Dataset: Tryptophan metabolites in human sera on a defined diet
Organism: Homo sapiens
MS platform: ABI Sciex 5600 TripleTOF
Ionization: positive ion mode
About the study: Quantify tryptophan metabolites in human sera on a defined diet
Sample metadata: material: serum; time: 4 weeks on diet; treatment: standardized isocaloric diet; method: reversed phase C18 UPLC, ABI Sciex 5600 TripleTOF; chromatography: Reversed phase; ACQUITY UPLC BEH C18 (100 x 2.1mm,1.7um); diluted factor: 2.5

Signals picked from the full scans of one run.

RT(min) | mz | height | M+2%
13.61 | 295.185 | 1.3e2 | -
13.61 | 405.418 | 1.3e2 | -
13.61 | 317.308 | 1.1e2 | -
13.61 | 351.339 | 1.0e2 | -
13.61 | 386.379 | 1.0e2 | -
13.61 | 479.700 | 9.9e1 | -
13.65 | 494.888 | 6.2e2 | -
13.65 | 361.314 | 3.2e2 | -
13.65 | 449.342 | 3.2e2 | -
13.65 | 337.311 | 3.0e2 | -
13.65 | 207.195 | 2.9e2 | -
13.65 | 269.240 | 2.7e2 | -
13.65 | 299.292 | 2.3e2 | -
13.65 | 311.257 | 1.8e2 | -
13.65 | 385.318 | 1.8e2 | -
13.65 | 387.372 | 1.3e2 | -
13.69 | 299.251 | 3.7e2 | -
13.69 | 469.892 | 3.5e2 | -
13.69 | 365.236 | 3.0e2 | -
13.69 | 445.419 | 2.2e2 | -
13.69 | 313.312 | 2.0e2 | -
13.69 | 149.147 | 1.9e2 | -
13.69 | 145.136 | 1.7e2 | -
13.69 | 426.336 | 1.5e2 | -
13.72 | 294.201 | 6.6e2 | -
13.72 | 368.358 | 5.5e2 | -
13.72 | 197.173 | 5.0e2 | -
13.72 | 417.344 | 4.9e2 | -
13.72 | 424.332 | 4.8e2 | -
13.72 | 447.874 | 4.0e2 | -
13.72 | 437.317 | 3.9e2 | -
13.72 | 340.360 | 3.3e2 | -
13.72 | 192.168 | 3.3e2 | -
13.72 | 425.859 | 2.7e2 | -
13.72 | 95.093 | 2.7e2 | -
13.72 | 81.076 | 2.1e2 | -
13.72 | 121.112 | 1.5e2 | -
13.72 | 151.161 | 1.5e2 | -
13.72 | 91.061 | 1.4e2 | -
13.72 | 97.109 | 1.2e2 | -
